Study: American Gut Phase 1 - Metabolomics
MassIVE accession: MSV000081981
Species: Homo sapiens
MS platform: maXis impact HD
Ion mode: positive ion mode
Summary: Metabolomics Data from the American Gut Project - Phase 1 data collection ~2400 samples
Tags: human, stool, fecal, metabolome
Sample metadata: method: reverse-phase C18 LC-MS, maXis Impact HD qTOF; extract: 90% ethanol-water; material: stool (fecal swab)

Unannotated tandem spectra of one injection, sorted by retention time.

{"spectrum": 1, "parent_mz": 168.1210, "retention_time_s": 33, "msms": [[84.9593,28],[89.0605,24],[107.0478,3],[107.0729,13],[124.0754,7],[133.0834,4],[136.0378,6],[151.0958,100]]}

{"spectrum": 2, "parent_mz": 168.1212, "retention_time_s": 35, "msms": [[80.9446,4],[84.9583,14],[89.0568,18],[102.9684,8],[116.9673,5],[125.0740,4],[132.9899,6],[133.0689,4],[139.0699,3],[140.0655,3],[143.9994,4],[144.9820,4],[150.0566,6],[151.0602,8],[151.0954,100],[152.0686,5],[152.1025,5],[168.1233,4]]}

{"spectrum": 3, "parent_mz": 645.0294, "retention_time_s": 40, "msms": [[187.0619,43],[396.9431,39],[438.4412,96],[444.0615,61],[464.5051,43],[527.7089,41],[555.9495,41],[593.4368,43],[607.5377,57],[609.0671,39],[632.4852,100],[639.5601,48]]}

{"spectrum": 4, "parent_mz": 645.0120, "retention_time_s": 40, "msms": [[164.9299,68],[198.0150,71],[216.9164,71],[235.9922,53],[358.0356,100],[371.8941,53],[372.8931,56],[416.3001,94],[423.5139,76],[431.0223,91],[439.1134,53],[441.8391,74],[499.8469,62]]}

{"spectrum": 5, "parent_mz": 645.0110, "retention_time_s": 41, "msms": [[209.1202,32],[241.9987,70],[244.9778,32],[278.8777,47],[430.8671,44],[527.8143,40],[543.4785,33],[544.8051,60],[554.4684,40],[564.5799,44],[588.4899,100]]}

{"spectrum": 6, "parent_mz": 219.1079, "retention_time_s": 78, "msms": [[83.0085,15],[85.0635,27],[87.0837,35],[90.0533,41],[149.0091,17],[159.0007,16],[176.9288,25],[176.9840,26],[184.0960,26],[194.9391,18],[195.0150,22],[195.9455,25],[196.9206,20],[200.1471,16],[214.9353,19],[217.1046,100]]}

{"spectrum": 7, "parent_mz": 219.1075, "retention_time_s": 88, "msms": [[149.0114,16],[159.0108,10],[175.0060,12],[190.0116,9],[193.0610,6],[214.9387,7],[217.1024,100]]}

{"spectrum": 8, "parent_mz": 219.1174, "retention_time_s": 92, "msms": [[90.0487,8],[117.0686,9],[142.1419,7],[168.9076,9],[195.9354,8],[217.1037,100],[217.1382,9]]}

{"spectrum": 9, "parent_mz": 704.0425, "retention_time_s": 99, "msms": [[197.0617,9],[225.9297,9],[247.9349,6],[339.0647,6],[416.9134,6],[423.0448,6],[448.9370,5],[450.1506,7],[476.8004,7],[489.4281,11],[520.4567,6],[546.3787,7],[558.9578,6],[571.0078,6],[602.0200,10],[604.9260,10],[611.0455,9],[614.6787,5],[614.9170,5],[631.8544,6],[635.6658,6],[644.0111,100],[645.0117,36],[646.0181,12],[649.4297,10],[650.8200,5],[685.8080,6]]}

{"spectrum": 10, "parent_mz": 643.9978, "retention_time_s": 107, "msms": [[95.0616,26],[317.1108,27],[329.8527,49],[333.0496,37],[340.9661,62],[358.9040,41],[376.8042,26],[432.1515,21],[496.7552,31],[507.0287,23],[544.6168,50],[570.9132,21],[571.8534,27],[573.8629,23],[576.7673,38],[602.0245,35],[604.6804,24],[616.8488,26],[621.4466,26],[640.2643,26],[640.9581,29],[641.0159,100],[641.4975,62]]}

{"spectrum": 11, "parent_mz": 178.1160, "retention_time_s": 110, "msms": [[119.0483,100],[141.9583,9],[146.9551,9],[154.0350,14],[158.9653,20]]}

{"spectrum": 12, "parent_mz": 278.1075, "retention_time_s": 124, "msms": [[146.9802,7],[163.0780,5],[187.0214,5],[209.0448,7],[230.1124,5],[231.9316,7],[254.9841,4],[273.8777,8],[275.1130,6],[276.0747,7],[276.1126,100],[278.1057,12]]}
